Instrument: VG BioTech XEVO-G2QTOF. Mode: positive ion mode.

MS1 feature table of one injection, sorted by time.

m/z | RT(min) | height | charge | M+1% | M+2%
186.954 | 2.37 | 3.1e2 | - | - | -
415.100 | 2.37 | 1.8e2 | - | - | -
384.117 | 2.37 | 2.8e2 | - | - | -
227.101 | 2.37 | 1.2e2 | - | - | -
149.930 | 2.37 | 1.2e2 | - | - | -
142.120 | 2.38 | 2.9e2 | - | - | -
169.982 | 2.38 | 1.4e2 | - | - | -
182.083 | 2.38 | 1.7e2 | - | - | -
153.128 | 2.38 | 1.4e2 | - | - | -
279.134 | 2.38 | 2.5e2 | - | - | -
98.984 | 2.38 | 1.4e2 | - | - | -
142.122 | 2.39 | 3.4e2 | - | - | -
111.020 | 2.39 | 2.6e2 | - | - | -
158.002 | 2.39 | 2.2e2 | - | - | -
169.972 | 2.39 | 2.2e2 | - | - | -
130.050 | 2.39 | 1.9e2 | - | - | -
120.084 | 2.39 | 1.6e2 | - | - | -
195.122 | 2.39 | 1.4e2 | - | - | -
385.112 | 2.39 | 1.3e2 | - | - | -
308.090 | 2.39 | 3.8e2 | - | - | -
182.982 | 2.39 | 2.0e2 | - | - | -
279.128 | 2.39 | 1.2e2 | - | - | -
307.083 | 2.39 | 2.4e2 | - | - | -
331.078 | 2.39 | 1.8e2 | - | - | -
182.080 | 2.39 | 1.2e2 | - | - | -
113.063 | 2.40 | 1.2e2 | - | - | -
125.059 | 2.40 | 1.1e2 | - | - | -
279.134 | 2.41 | 2.3e2 | - | - | -
308.094 | 2.42 | 2.2e2 | - | - | -
331.085 | 2.42 | 1.4e2 | - | - | -
202.104 | 2.42 | 1.3e2 | - | - | -
234.108 | 2.43 | 2.6e2 | - | - | -
299.137 | 2.43 | 2.3e2 | - | - | -
155.035 | 2.43 | 1.8e2 | - | - | -
116.072 | 2.43 | 1.4e2 | - | - | -
198.601 | 2.43 | 1.4e2 | - | - | -
221.114 | 2.43 | 1.2e2 | - | - | -
234.112 | 2.44 | 2.9e2 | - | - | -
710.192 | 2.44 | 1.5e2 | - | - | -
158.080 | 2.45 | 3.7e2 | - | - | -
382.057 | 2.45 | 2.3e2 | - | - | -
112.076 | 2.45 | 1.2e2 | - | - | -
689.155 | 2.46 | 3.5e2 | - | - | -
139.039 | 2.46 | 2.2e2 | - | - | -
393.055 | 2.46 | 1.9e2 | - | - | -
135.045 | 2.50 | 3.4e2 | - | - | -
706.166 | 2.50 | 3.4e2 | - | - | -
726.226 | 2.50 | 3.0e2 | - | - | -
193.068 | 2.50 | 2.7e2 | - | - | -
736.159 | 2.50 | 2.4e2 | - | - | -
396.132 | 2.50 | 2.3e2 | - | - | -
181.047 | 2.50 | 2.3e2 | - | - | -
353.091 | 2.50 | 2.2e2 | - | - | -
762.112 | 2.50 | 2.0e2 | 1 | 55 | -
354.088 | 2.50 | 1.6e2 | - | - | -
129.056 | 2.50 | 1.5e2 | - | - | -
735.144 | 2.50 | 1.5e2 | - | - | -
269.082 | 2.50 | 1.3e2 | - | - | -
689.180 | 2.51 | 3.5e2 | - | - | -
135.042 | 2.51 | 2.4e2 | - | - | -
193.072 | 2.51 | 2.3e2 | - | - | -
371.095 | 2.51 | 2.1e2 | 1 | 32 | -
374.070 | 2.51 | 1.9e2 | - | - | -
179.033 | 2.51 | 1.5e2 | - | - | -
327.114 | 2.52 | 3.4e2 | - | - | -
705.187 | 2.52 | 3.3e2 | - | - | -
397.205 | 2.52 | 1.7e2 | - | - | -
146.114 | 2.52 | 1.5e2 | - | - | -
692.181 | 2.53 | 3.0e2 | - | - | -
397.189 | 2.53 | 1.9e2 | - | - | -
181.051 | 2.53 | 1.7e2 | - | - | -
747.137 | 2.54 | 3.1e2 | - | - | -
745.143 | 2.54 | 1.2e2 | - | - | -
148.061 | 2.55 | 3.2e2 | - | - | -
111.020 | 2.55 | 3.1e2 | - | - | -
184.985 | 2.55 | 1.9e2 | - | - | -
146.119 | 2.55 | 1.9e2 | - | - | -
387.195 | 2.55 | 1.6e2 | - | - | -
113.961 | 2.55 | 1.5e2 | - | - | -
690.175 | 2.55 | 1.5e2 | - | - | -
159.963 | 2.55 | 1.4e2 | - | - | -
179.043 | 2.55 | 1.8e2 | - | - | -
307.085 | 2.55 | 1.5e2 | - | - | -
157.050 | 2.55 | 1.2e2 | - | - | -
128.953 | 2.55 | 2.5e2 | - | - | -
707.174 | 2.55 | 2.4e2 | - | - | -
387.203 | 2.55 | 2.3e2 | - | - | -
708.175 | 2.55 | 2.2e2 | - | - | -
186.957 | 2.56 | 2.5e2 | - | - | -
499.114 | 2.56 | 1.6e2 | - | - | -
319.075 | 2.56 | 2.0e2 | - | - | -
516.124 | 2.56 | 1.9e2 | - | - | -
182.984 | 2.56 | 2.3e2 | - | - | -
516.111 | 2.56 | 1.9e2 | - | - | -
180.101 | 2.56 | 1.2e2 | - | - | -
355.096 | 2.57 | 2.6e2 | - | - | -
122.096 | 2.57 | 2.4e2 | - | - | -
207.043 | 2.57 | 1.2e2 | - | - | -
113.963 | 2.57 | 1.9e2 | - | - | -
314.181 | 2.57 | 1.2e2 | - | - | -
141.958 | 2.57 | 3.1e2 | - | - | -
251.142 | 2.57 | 2.6e2 | - | - | -
171.997 | 2.57 | 1.5e2 | - | - | -
149.932 | 2.57 | 1.4e2 | - | - | -
187.095 | 2.58 | 1.7e2 | - | - | -
515.137 | 2.58 | 1.5e2 | - | - | -
308.095 | 2.58 | 2.6e2 | - | - | -
518.133 | 2.58 | 2.3e2 | - | - | -
474.180 | 2.58 | 1.5e2 | - | - | -
375.108 | 2.58 | 2.6e2 | - | - | -
89.509 | 2.58 | 1.7e2 | - | - | -
135.102 | 2.59 | 2.2e2 | - | - | -
229.152 | 2.59 | 1.8e2 | - | - | -
693.198 | 2.59 | 1.1e2 | - | - | -
726.217 | 2.59 | 1.5e2 | - | - | -
111.025 | 2.59 | 1.4e2 | - | - | -
692.157 | 2.59 | 1.1e2 | - | - | -
206.041 | 2.59 | 3.7e2 | - | - | -
147.076 | 2.59 | 1.7e2 | - | - | -
307.085 | 2.60 | 2.0e2 | - | - | -
168.066 | 2.60 | 2.3e2 | - | - | -
707.167 | 2.60 | 1.9e2 | - | - | -
127.074 | 2.60 | 1.2e2 | - | - | -
193.073 | 2.60 | 1.2e2 | - | - | -
142.125 | 2.60 | 2.2e2 | - | - | -
154.991 | 2.60 | 1.5e2 | - | - | -
689.164 | 2.60 | 1.2e2 | - | - | -
710.207 | 2.60 | 3.5e2 | - | - | -
186.956 | 2.60 | 2.7e2 | - | - | -
515.135 | 2.60 | 1.5e2 | - | - | -
605.237 | 2.60 | 1.3e2 | - | - | -
342.216 | 2.61 | 2.9e2 | - | - | -
169.977 | 2.61 | 2.7e2 | - | - | -
112.019 | 2.61 | 2.2e2 | - | - | -
762.122 | 2.61 | 1.5e2 | - | - | -
206.046 | 2.61 | 2.5e2 | - | - | -
141.957 | 2.61 | 2.3e2 | - | - | -
707.195 | 2.61 | 2.2e2 | - | - | -
381.556 | 2.61 | 1.3e2 | 2 | 56 | -
747.146 | 2.61 | 4.0e2 | - | - | -
308.087 | 2.61 | 3.4e2 | - | - | -
692.196 | 2.61 | 2.8e2 | - | - | -
707.184 | 2.61 | 2.5e2 | - | - | -
747.158 | 2.61 | 2.0e2 | - | - | -
113.058 | 2.61 | 1.9e2 | - | - | -
705.169 | 2.61 | 1.9e2 | 1 | 62 | -
317.102 | 2.61 | 1.6e2 | - | - | -
89.507 | 2.62 | 1.6e2 | - | - | -
158.117 | 2.62 | 2.1e2 | - | - | -
112.015 | 2.62 | 2.0e2 | - | - | -
115.077 | 2.62 | 2.0e2 | - | - | -
518.137 | 2.62 | 2.8e2 | - | - | -
115.074 | 2.62 | 1.8e2 | - | - | -
711.208 | 2.62 | 1.2e2 | - | - | -
156.101 | 2.64 | 2.3e2 | - | - | -
691.169 | 2.64 | 1.5e2 | - | - | -
229.154 | 2.66 | 3.4e2 | - | - | -
551.125 | 2.66 | 3.4e2 | - | - | -
157.050 | 2.66 | 2.0e2 | - | - | -
129.057 | 2.66 | 1.5e2 | - | - | -
273.062 | 2.66 | 1.5e2 | - | - | -
707.177 | 2.68 | 3.8e2 | - | - | -
500.118 | 2.68 | 1.3e2 | - | - | -
409.028 | 2.68 | 1.2e2 | - | - | -
135.042 | 2.69 | 3.7e2 | - | - | -
335.075 | 2.69 | 2.8e2 | - | - | -
398.137 | 2.69 | 2.3e2 | - | - | -
1114.186 | 2.69 | 2.3e2 | - | - | -
182.047 | 2.69 | 2.2e2 | - | - | -
761.106 | 2.69 | 1.9e2 | - | - | -
689.168 | 2.69 | 1.7e2 | - | - | -
1471.308 | 2.71 | 3.0e2 | - | - | -
235.141 | 2.71 | 2.5e2 | - | - | -
1115.216 | 2.71 | 2.4e2 | - | - | -
401.165 | 2.71 | 2.4e2 | - | - | -
1063.281 | 2.71 | 1.8e2 | - | - | -
1118.250 | 2.71 | 1.8e2 | - | - | -
447.121 | 2.73 | 3.1e2 | - | - | -
728.170 | 2.73 | 3.1e2 | - | - | -
374.079 | 2.73 | 1.7e2 | - | - | -
354.099 | 2.74 | 3.3e2 | - | - | -
307.080 | 2.74 | 2.0e2 | - | - | -
374.071 | 2.74 | 1.3e2 | - | - | -
162.028 | 2.74 | 1.2e2 | - | - | -
408.015 | 2.76 | 2.0e2 | - | - | -
709.209 | 2.77 | 3.7e2 | - | - | -
692.202 | 2.77 | 2.8e2 | - | - | -
202.947 | 2.80 | 1.8e2 | - | - | -
308.097 | 2.80 | 1.6e2 | - | - | -
128.950 | 2.81 | 3.0e2 | - | - | -
111.019 | 2.81 | 2.1e2 | - | - | -
146.060 | 2.81 | 2.2e2 | - | - | -
154.990 | 2.81 | 1.4e2 | - | - | -
413.141 | 2.82 | 3.5e2 | - | - | -
162.056 | 2.82 | 2.8e2 | - | - | -
182.982 | 2.82 | 2.0e2 | - | - | -
515.116 | 2.82 | 1.7e2 | - | - | -
139.039 | 2.82 | 1.6e2 | - | - | -
114.091 | 2.83 | 2.5e2 | - | - | -
177.049 | 2.83 | 1.5e2 | - | - | -
